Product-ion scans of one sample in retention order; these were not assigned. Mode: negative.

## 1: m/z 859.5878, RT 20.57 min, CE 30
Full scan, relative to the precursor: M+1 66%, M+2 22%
699.145 (7%)
686.568 (6%)
632.883 (5%)
504.277 (6%)
472.328 (6%)
311.964 (7%)
167.964 (5%)
159.186 (4%)
158.975 (80%)
144.868 (5%)
136.993 (5%)
115.920 (100%)
100.933 (74%)
71.084 (5%)
61.993 (5%)

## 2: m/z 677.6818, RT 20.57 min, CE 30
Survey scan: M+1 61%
677.683 (48%)
647.675 (12%)
457.817 (10%)
316.832 (9%)
301.040 (8%)
247.159 (8%)
150.142 (8%)
149.902 (10%)
103.917 (8%)
91.021 (14%)
59.013 (100%)

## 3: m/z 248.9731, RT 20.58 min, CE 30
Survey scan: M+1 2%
248.973 (100%)
154.973 (1%)
112.985 (4%)

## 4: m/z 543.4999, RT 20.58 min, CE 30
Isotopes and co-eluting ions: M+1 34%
505.986 (100%)
382.105 (90%)
170.219 (89%)
159.067 (91%)
108.072 (94%)

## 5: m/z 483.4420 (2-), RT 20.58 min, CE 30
903.911 (3%)
604.754 (2%)
483.442 (100%)
467.393 (10%)
450.290 (3%)
393.410 (3%)
349.814 (3%)
333.858 (2%)
316.192 (3%)
302.601 (11%)
295.098 (2%)
279.949 (3%)
260.229 (2%)
249.950 (3%)
210.454 (7%)
210.444 (38%)
191.568 (2%)
120.172 (2%)
115.975 (2%)
103.360 (2%)
103.039 (2%)
91.021 (7%)
90.174 (2%)
81.506 (2%)

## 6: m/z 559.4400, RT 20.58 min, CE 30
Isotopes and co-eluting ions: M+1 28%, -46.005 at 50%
539.804 (98%)
510.082 (96%)
455.430 (92%)
438.925 (100%)
215.756 (87%)
54.925 (84%)

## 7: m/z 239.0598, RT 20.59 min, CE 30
223.028 (100%)
195.139 (13%)
173.087 (2%)
165.857 (2%)
162.206 (3%)
112.984 (3%)
102.956 (31%)
91.021 (6%)
73.914 (3%)

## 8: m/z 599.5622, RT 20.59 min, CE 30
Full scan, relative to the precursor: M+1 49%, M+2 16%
414.392 (74%)
407.948 (71%)
224.809 (71%)
149.810 (72%)
99.980 (65%)
91.021 (100%)
73.107 (88%)

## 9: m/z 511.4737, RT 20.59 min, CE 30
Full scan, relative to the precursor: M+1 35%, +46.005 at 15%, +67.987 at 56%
511.474 (100%)
495.424 (36%)
211.898 (11%)
204.941 (12%)
154.955 (10%)
91.021 (39%)
89.998 (10%)
75.008 (15%)
71.001 (10%)
64.095 (11%)
59.013 (19%)

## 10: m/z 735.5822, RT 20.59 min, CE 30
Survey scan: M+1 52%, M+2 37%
325.913 (66%)
150.150 (55%)
64.052 (71%)
61.987 (100%)

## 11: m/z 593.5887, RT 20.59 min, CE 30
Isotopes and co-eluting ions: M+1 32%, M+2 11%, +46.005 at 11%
593.587 (97%)
563.577 (34%)
509.441 (11%)
481.102 (10%)
443.045 (10%)
442.341 (12%)
332.955 (9%)
303.701 (9%)
278.772 (8%)
210.990 (32%)
210.977 (70%)
208.860 (9%)
120.858 (8%)
91.021 (23%)
59.013 (100%)

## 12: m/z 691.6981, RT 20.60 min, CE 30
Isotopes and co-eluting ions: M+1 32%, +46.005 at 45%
691.698 (91%)
661.688 (30%)
628.719 (26%)
601.939 (22%)
358.083 (26%)
61.987 (38%)
59.013 (100%)
54.018 (26%)
53.078 (21%)

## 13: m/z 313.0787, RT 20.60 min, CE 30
190.780 (11%)
137.041 (9%)
107.961 (10%)
91.021 (100%)
59.013 (15%)

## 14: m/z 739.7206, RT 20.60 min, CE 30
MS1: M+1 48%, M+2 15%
639.491 (18%)
616.350 (19%)
604.044 (17%)
572.113 (19%)
544.367 (19%)
438.796 (17%)
389.654 (21%)
289.883 (17%)
213.863 (100%)
206.043 (19%)
162.200 (20%)
91.052 (19%)
91.021 (24%)
56.069 (17%)

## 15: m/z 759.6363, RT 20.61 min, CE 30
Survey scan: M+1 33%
748.739 (94%)
742.198 (96%)
546.213 (86%)
286.030 (98%)
162.172 (98%)
150.988 (90%)
148.930 (81%)
100.880 (92%)
89.980 (100%)
78.918 (96%)

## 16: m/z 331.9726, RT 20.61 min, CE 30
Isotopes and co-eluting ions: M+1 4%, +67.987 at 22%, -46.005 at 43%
217.979 (34%)
195.997 (12%)
195.985 (9%)
168.080 (5%)
137.048 (5%)
128.009 (100%)
112.985 (8%)
106.985 (9%)
79.037 (4%)
55.066 (5%)

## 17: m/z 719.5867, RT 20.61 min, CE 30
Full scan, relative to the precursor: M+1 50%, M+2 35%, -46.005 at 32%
689.714 (33%)
686.694 (30%)
675.535 (31%)
641.067 (27%)
625.328 (27%)
471.160 (26%)
236.096 (38%)
212.979 (100%)
212.967 (75%)
91.965 (29%)
74.980 (25%)
66.969 (32%)
61.987 (82%)
59.013 (62%)

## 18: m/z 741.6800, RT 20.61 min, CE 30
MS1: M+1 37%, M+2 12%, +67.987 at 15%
737.904 (75%)
478.452 (71%)
391.820 (69%)
197.246 (74%)
128.009 (100%)
125.910 (67%)
85.885 (63%)
61.987 (65%)
59.994 (61%)

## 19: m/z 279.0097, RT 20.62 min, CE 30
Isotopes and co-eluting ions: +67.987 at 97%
243.110 (5%)
232.924 (8%)
215.114 (6%)
128.009 (100%)

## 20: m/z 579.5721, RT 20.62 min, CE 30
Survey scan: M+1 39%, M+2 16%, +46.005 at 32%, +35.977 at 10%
579.573 (100%)
574.296 (9%)
549.561 (29%)
535.543 (18%)
511.475 (16%)
509.567 (8%)
494.988 (8%)
480.235 (9%)
466.357 (8%)
409.495 (10%)
406.258 (9%)
243.152 (9%)
187.147 (8%)
91.021 (11%)
60.889 (9%)
59.013 (60%)

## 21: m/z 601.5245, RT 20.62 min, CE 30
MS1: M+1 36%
547.848 (83%)
489.063 (88%)
458.685 (77%)
438.806 (85%)
432.882 (83%)
381.305 (100%)
311.832 (83%)
161.915 (73%)
113.096 (72%)
102.040 (89%)
81.016 (86%)
72.935 (82%)
55.037 (77%)

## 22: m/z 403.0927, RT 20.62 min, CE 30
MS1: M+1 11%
370.318 (19%)
315.209 (16%)
282.131 (19%)
255.999 (16%)
189.204 (16%)
178.007 (16%)
158.975 (83%)
130.919 (16%)
115.920 (100%)
100.932 (57%)
60.925 (14%)

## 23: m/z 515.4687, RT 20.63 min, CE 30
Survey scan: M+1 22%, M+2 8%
477.147 (14%)
311.168 (29%)
299.727 (12%)
222.805 (10%)
210.265 (71%)
210.252 (100%)
210.244 (16%)
162.184 (11%)
162.176 (12%)
90.867 (10%)
66.019 (10%)
55.892 (11%)

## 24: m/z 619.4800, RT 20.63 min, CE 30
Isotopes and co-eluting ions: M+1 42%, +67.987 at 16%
575.168 (59%)
551.537 (100%)
486.384 (64%)
473.730 (65%)
393.754 (55%)
341.216 (60%)
318.395 (64%)
296.880 (52%)
220.237 (54%)
184.904 (58%)
179.828 (54%)
66.895 (47%)
59.013 (74%)

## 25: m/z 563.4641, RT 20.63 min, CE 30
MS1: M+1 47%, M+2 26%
495.477 (100%)
311.150 (25%)
273.725 (26%)
170.074 (24%)
113.119 (29%)
59.013 (35%)

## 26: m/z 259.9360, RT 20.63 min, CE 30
259.936 (100%)
219.007 (4%)
183.937 (4%)
151.993 (4%)
62.979 (3%)

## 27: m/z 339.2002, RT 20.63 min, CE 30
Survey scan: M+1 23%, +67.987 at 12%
339.200 (100%)
271.228 (2%)
116.896 (2%)
110.882 (2%)
55.013 (2%)
50.057 (1%)

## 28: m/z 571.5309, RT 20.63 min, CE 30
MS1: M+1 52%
405.411 (72%)
304.080 (76%)
303.902 (79%)
166.020 (74%)
131.843 (70%)
91.021 (100%)

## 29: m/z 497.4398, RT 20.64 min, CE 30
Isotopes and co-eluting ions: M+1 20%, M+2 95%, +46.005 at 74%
481.407 (100%)
427.945 (11%)
405.412 (11%)
395.899 (11%)
381.326 (11%)
374.262 (13%)
162.188 (10%)
108.120 (11%)
91.021 (85%)
61.074 (9%)
59.013 (14%)

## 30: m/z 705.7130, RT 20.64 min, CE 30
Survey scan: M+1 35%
705.710 (30%)
675.700 (19%)
576.994 (20%)
288.095 (18%)
261.824 (17%)
226.202 (21%)
194.141 (18%)
148.110 (17%)
110.083 (18%)
96.135 (21%)
59.013 (100%)

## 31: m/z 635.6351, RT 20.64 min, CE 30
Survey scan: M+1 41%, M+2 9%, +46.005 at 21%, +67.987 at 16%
635.637 (57%)
605.623 (30%)
591.605 (13%)
356.136 (6%)
210.907 (11%)
210.895 (73%)
208.126 (6%)
162.195 (6%)
91.021 (11%)
88.983 (7%)
87.044 (7%)
74.984 (7%)
59.013 (100%)

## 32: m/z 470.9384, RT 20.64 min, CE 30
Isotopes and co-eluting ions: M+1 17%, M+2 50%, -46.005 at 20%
395.741 (9%)
379.358 (43%)
340.684 (9%)
210.253 (16%)
210.244 (100%)
210.231 (45%)
147.814 (8%)
125.073 (8%)
93.017 (11%)
91.021 (28%)
77.955 (8%)
61.926 (8%)

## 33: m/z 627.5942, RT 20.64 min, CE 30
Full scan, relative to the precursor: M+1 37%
581.969 (59%)
490.361 (52%)
403.486 (57%)
357.131 (51%)
352.693 (58%)
309.932 (65%)
256.832 (56%)
157.885 (48%)
142.841 (52%)
91.021 (100%)
82.107 (49%)

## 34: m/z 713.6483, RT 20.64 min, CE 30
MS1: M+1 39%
700.704 (100%)
613.443 (75%)
178.015 (60%)
164.916 (65%)
164.163 (74%)
124.950 (63%)
112.985 (74%)
109.048 (72%)
71.997 (64%)
58.074 (68%)

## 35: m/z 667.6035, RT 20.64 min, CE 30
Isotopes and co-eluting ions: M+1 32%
641.644 (48%)
247.247 (42%)
195.090 (44%)
155.905 (45%)
129.903 (44%)
129.134 (40%)
91.021 (100%)
70.931 (39%)

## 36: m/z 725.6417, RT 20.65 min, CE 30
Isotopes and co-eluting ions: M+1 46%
504.606 (12%)
437.162 (15%)
407.934 (14%)
228.060 (11%)
210.828 (57%)
210.815 (100%)
144.932 (12%)
102.065 (14%)
52.032 (12%)

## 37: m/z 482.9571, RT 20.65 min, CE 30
467.392 (34%)
456.764 (25%)
452.453 (31%)
408.265 (29%)
262.830 (26%)
214.878 (26%)
162.197 (26%)
143.948 (25%)
128.010 (26%)
92.923 (23%)
91.021 (61%)
67.894 (22%)
59.013 (100%)
55.946 (22%)
54.067 (22%)

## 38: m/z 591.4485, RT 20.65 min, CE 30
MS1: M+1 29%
523.510 (24%)
367.193 (10%)
329.264 (11%)
315.905 (9%)
306.773 (9%)
264.230 (9%)
261.164 (12%)
210.886 (100%)
210.874 (28%)
208.758 (10%)
160.875 (9%)
124.977 (10%)
107.031 (10%)
74.997 (9%)
59.013 (16%)
53.021 (8%)

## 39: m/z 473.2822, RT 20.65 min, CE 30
473.283 (100%)
328.274 (6%)
238.272 (5%)
210.878 (27%)
210.860 (10%)
183.181 (6%)
173.052 (6%)
98.070 (5%)
91.935 (5%)

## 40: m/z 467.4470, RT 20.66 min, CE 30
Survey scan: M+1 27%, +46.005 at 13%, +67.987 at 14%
467.447 (100%)
437.435 (35%)
423.421 (45%)
421.443 (9%)
356.718 (4%)
285.967 (5%)
221.265 (3%)
217.980 (4%)
211.239 (39%)
192.245 (3%)
182.815 (3%)
107.905 (3%)
91.021 (4%)
87.044 (11%)
59.013 (57%)
55.917 (3%)
51.938 (5%)

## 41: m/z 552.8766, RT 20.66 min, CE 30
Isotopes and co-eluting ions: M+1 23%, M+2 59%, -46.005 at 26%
537.471 (68%)
522.533 (39%)
461.471 (27%)
381.370 (33%)
334.285 (29%)
226.804 (34%)
155.989 (29%)
133.166 (28%)
132.035 (26%)
117.068 (22%)
102.083 (26%)
91.021 (100%)
59.013 (100%)

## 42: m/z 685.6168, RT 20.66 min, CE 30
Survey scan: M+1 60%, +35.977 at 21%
513.837 (100%)
304.356 (78%)
208.784 (86%)
201.993 (68%)
193.171 (87%)

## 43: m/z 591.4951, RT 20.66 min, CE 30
523.510 (100%)
501.186 (37%)
429.884 (37%)
201.771 (30%)
158.168 (40%)
83.905 (32%)
59.013 (54%)

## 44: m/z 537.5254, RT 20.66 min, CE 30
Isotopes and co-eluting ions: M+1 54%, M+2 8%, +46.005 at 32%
537.525 (89%)
507.514 (38%)
384.181 (6%)
381.403 (7%)
296.228 (7%)
295.805 (7%)
268.023 (6%)
259.730 (6%)
120.069 (7%)
91.021 (9%)
73.934 (7%)
61.981 (9%)
59.013 (100%)

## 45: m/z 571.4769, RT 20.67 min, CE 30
488.122 (88%)
471.269 (74%)
245.851 (73%)
237.727 (78%)
91.021 (100%)

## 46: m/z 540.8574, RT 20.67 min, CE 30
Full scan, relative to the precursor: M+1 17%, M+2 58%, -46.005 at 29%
449.436 (17%)
448.525 (11%)
447.906 (11%)
407.259 (11%)
290.166 (11%)
270.940 (11%)
211.807 (15%)
211.791 (100%)
211.781 (17%)
164.876 (12%)
127.010 (12%)
91.021 (55%)
90.011 (12%)
71.103 (10%)

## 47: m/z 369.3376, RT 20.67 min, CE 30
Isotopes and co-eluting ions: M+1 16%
369.338 (83%)
311.169 (46%)
214.979 (17%)
211.796 (21%)
211.780 (50%)
183.987 (13%)
174.956 (17%)
168.117 (13%)
132.857 (13%)
128.009 (100%)
79.916 (14%)
59.013 (80%)

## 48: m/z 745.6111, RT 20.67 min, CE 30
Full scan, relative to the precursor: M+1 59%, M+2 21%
725.780 (23%)
699.605 (100%)
699.049 (28%)
516.099 (26%)
478.662 (30%)
448.099 (23%)
295.888 (20%)
211.785 (24%)
167.792 (22%)
158.206 (23%)
105.975 (23%)
76.036 (25%)
61.987 (29%)
59.013 (30%)

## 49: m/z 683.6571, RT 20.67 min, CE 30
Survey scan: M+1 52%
389.412 (100%)
307.333 (91%)
234.965 (91%)
225.892 (100%)
141.121 (81%)
123.113 (85%)
94.020 (92%)
63.038 (88%)

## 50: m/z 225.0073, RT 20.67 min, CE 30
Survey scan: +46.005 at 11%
225.007 (100%)
214.002 (3%)
208.976 (16%)
164.864 (3%)
128.998 (3%)
104.865 (2%)
72.063 (2%)
68.995 (4%)
52.057 (2%)

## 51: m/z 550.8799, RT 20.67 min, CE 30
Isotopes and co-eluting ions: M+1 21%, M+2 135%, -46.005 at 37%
535.964 (28%)
521.530 (38%)
514.196 (31%)
507.513 (42%)
485.792 (32%)
483.445 (30%)
346.971 (30%)
245.186 (29%)
131.919 (29%)
73.018 (27%)
69.908 (26%)
63.920 (28%)
59.013 (100%)
57.083 (28%)
56.026 (31%)

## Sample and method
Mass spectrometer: Thermo Q Exactive HF-X Orbitrap
Run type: pooled QC
Method: reversed phase C30, polarity switching
This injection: material: Blood (plasma); chromatography: Reversed phase; Thermo Accucore C30 (150 x 2.1 mm, 2.6 µm); sec fraction: QC Pool
Data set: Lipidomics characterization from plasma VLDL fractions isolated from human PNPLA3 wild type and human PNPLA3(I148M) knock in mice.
